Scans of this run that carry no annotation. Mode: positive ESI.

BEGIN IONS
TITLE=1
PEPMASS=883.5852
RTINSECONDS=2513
216.972 6
231.109 12
249.096 100
337.357 25
357.344 4
435.401 3
449.417 11
491.440 5
529.375 67
530.442 10
585.421 65
586.398 11
603.417 29
604.529 5
END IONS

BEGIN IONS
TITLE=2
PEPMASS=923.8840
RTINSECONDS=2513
271.104 100
457.404 17
643.397 90
644.493 25
675.800 43
676.820 18
755.726 70
756.747 33
811.801 35
891.677 75
892.687 36
905.694 44
906.678 22
921.739 34
END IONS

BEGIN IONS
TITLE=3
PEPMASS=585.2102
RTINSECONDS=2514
177.094 8
221.191 18
229.757 21
243.269 8
273.913 13
333.878 10
341.399 11
355.945 25
378.030 19
385.357 9
399.812 12
450.493 29
459.059 100
540.984 15
END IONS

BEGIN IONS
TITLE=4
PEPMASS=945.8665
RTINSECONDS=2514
199.141 5
261.085 8
292.999 100
294.029 4
479.386 5
665.507 14
777.801 24
778.768 12
811.867 4
913.755 8
914.772 5
927.811 22
928.821 12
943.702 7
END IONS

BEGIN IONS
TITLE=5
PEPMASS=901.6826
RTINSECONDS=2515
231.182 3
249.019 19
733.691 2
867.670 2
869.686 46
870.699 18
881.760 3
883.669 100
884.696 38
END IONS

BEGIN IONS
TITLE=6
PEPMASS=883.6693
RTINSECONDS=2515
217.083 6
231.053 15
249.064 100
337.349 31
339.367 5
357.272 6
449.469 9
529.323 76
530.359 17
571.407 6
585.304 56
586.485 12
603.408 22
604.404 5
END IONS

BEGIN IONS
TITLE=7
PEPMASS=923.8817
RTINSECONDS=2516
271.029 94
457.378 20
643.420 100
644.446 29
675.764 50
676.923 20
755.777 73
756.710 33
811.730 37
812.780 18
891.816 72
892.722 31
905.800 39
921.717 35
END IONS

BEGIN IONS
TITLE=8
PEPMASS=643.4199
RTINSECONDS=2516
209.075 19
271.105 100
289.057 17
363.134 47
364.197 13
365.092 11
457.377 84
458.462 15
475.520 23
531.545 34
549.535 8
611.421 38
625.511 34
626.459 17
END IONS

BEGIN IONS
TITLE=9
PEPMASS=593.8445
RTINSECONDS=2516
251.884 3
295.697 3
355.831 2
377.763 2
385.378 2
400.034 6
421.931 2
459.093 22
460.056 3
541.201 4
563.248 2
576.693 4
584.948 100
585.671 46
END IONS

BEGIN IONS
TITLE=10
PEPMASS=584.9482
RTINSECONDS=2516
133.153 14
177.165 13
199.177 11
221.227 20
243.264 11
251.770 27
355.957 37
377.799 13
385.302 17
399.929 15
450.491 43
459.009 100
540.939 13
562.961 16
END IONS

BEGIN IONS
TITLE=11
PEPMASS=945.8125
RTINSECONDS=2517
198.986 6
261.031 7
293.051 100
294.141 4
479.409 5
665.450 13
666.412 3
777.724 25
778.823 10
811.820 5
913.708 9
927.719 26
928.723 11
943.797 7
END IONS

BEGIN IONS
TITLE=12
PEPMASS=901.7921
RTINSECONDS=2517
231.130 2
249.084 19
529.449 2
733.724 3
869.695 41
870.679 19
881.616 5
883.642 100
884.666 43
END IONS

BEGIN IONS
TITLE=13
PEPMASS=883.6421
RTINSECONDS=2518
217.039 7
231.065 20
249.001 100
249.945 4
319.367 6
357.409 8
529.312 79
530.309 11
571.367 5
585.465 69
586.628 13
603.369 26
604.407 5
653.882 7
END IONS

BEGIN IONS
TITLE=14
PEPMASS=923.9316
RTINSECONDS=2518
271.010 90
457.427 23
643.481 100
644.531 28
675.751 38
676.770 22
755.814 58
756.815 36
811.786 33
891.753 69
892.767 34
905.756 40
906.758 20
921.828 35
END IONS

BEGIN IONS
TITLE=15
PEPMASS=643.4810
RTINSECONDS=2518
209.110 21
271.050 100
289.195 11
363.143 43
364.112 20
365.211 12
457.335 75
458.328 7
475.481 28
531.590 28
611.453 39
612.433 10
625.451 26
626.521 10
END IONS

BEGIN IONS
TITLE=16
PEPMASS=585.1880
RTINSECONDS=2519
177.149 11
221.167 14
251.806 20
273.800 15
333.716 11
355.842 22
378.019 19
385.268 11
399.700 10
450.476 33
459.038 100
541.132 13
562.862 11
563.647 10
END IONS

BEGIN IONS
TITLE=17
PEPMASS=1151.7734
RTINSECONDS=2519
341.311 47
397.219 58
441.351 78
517.272 48
529.654 43
573.534 77
617.385 68
661.343 54
705.462 100
899.653 56
900.743 45
1063.424 48
1064.381 78
1107.769 92
END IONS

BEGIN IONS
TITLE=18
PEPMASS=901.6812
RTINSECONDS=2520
231.116 2
249.073 22
733.718 3
867.644 2
869.672 44
870.764 19
881.807 4
883.616 100
884.644 39
END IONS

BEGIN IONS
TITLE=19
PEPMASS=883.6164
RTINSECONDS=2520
217.113 5
231.000 15
249.020 100
250.117 6
357.263 14
435.480 5
449.420 13
529.377 81
530.465 9
571.552 5
585.482 58
586.566 14
603.409 24
604.584 5
END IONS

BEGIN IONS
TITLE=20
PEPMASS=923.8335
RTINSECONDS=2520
271.032 90
457.433 17
643.491 100
644.543 27
675.756 45
676.812 18
755.765 70
756.792 25
811.821 37
812.842 16
891.737 66
892.763 29
905.787 38
921.779 35
END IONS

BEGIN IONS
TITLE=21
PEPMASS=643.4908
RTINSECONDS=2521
209.076 19
271.074 99
289.054 16
363.093 100
364.218 14
365.102 14
457.465 41
458.459 12
475.534 11
531.644 14
532.550 14
611.359 35
625.407 33
626.482 11
END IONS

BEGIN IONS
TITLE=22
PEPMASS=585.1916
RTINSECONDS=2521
133.155 9
177.156 9
221.112 13
229.742 12
243.227 9
273.741 13
355.845 23
377.815 14
385.257 10
399.883 9
450.456 35
459.032 100
540.972 9
563.075 15
END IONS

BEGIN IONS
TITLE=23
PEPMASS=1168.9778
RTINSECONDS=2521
309.308 5
353.406 4
385.239 5
397.407 4
441.374 4
485.464 4
529.326 4
573.435 5
1120.726 4
1149.808 5
1151.257 15
1151.909 100
1152.863 55
1153.888 8
END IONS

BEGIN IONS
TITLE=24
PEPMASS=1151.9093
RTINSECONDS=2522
341.239 75
353.380 36
385.446 91
441.354 35
573.277 46
661.558 55
667.421 36
737.288 40
778.312 37
811.583 34
887.881 61
899.815 37
1063.423 33
1107.729 100
END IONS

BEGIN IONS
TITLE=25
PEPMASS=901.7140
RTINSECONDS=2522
231.002 2
249.093 20
733.700 3
867.788 2
869.692 45
870.742 17
881.716 3
883.592 100
884.633 40
END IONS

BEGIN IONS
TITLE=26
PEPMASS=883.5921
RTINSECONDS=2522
216.981 7
231.046 14
249.140 100
357.359 6
435.400 4
449.450 8
450.430 5
529.344 72
530.456 8
585.472 51
586.445 10
603.413 22
604.522 5
653.596 6
END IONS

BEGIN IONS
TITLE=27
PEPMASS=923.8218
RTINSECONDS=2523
271.017 91
457.484 19
643.487 100
644.496 35
675.774 40
676.814 18
755.731 72
756.785 34
811.846 40
891.685 70
892.705 33
905.746 43
906.703 22
921.751 34
END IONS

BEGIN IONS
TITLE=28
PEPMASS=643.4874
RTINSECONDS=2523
209.140 24
271.046 89
272.099 8
289.265 9
363.067 100
364.062 38
365.158 33
457.439 46
458.426 20
531.532 27
611.428 44
612.524 18
625.612 38
626.558 8
END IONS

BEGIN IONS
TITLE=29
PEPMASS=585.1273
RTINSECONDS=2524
133.090 17
177.112 18
221.250 28
273.719 16
295.823 15
341.317 14
355.787 25
377.947 22
385.305 16
450.370 33
458.810 100
459.555 48
540.856 17
562.953 19
END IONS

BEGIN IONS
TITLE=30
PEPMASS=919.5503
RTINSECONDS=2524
271.047 7
363.052 51
364.106 2
639.485 4
641.319 100
642.341 21
643.442 35
644.488 8
753.730 3
887.724 3
889.789 3
901.739 6
917.800 4
END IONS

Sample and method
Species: Natrarchaeobius haloalkaliphilus
Mass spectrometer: LTQ XL
Preparation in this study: Freeze-dried biomass extracted by modified Bligh-Dyer, redissolved in hexane:isopropanol:water, analysed by normal-phase HPLC-ion trap MS (LTQ XL).
Material: archaeal biomass lipid extract
Setting: hypersaline lake isolate
Study: Lipidome of archaea From Hypersaline Lakes2
MassIVE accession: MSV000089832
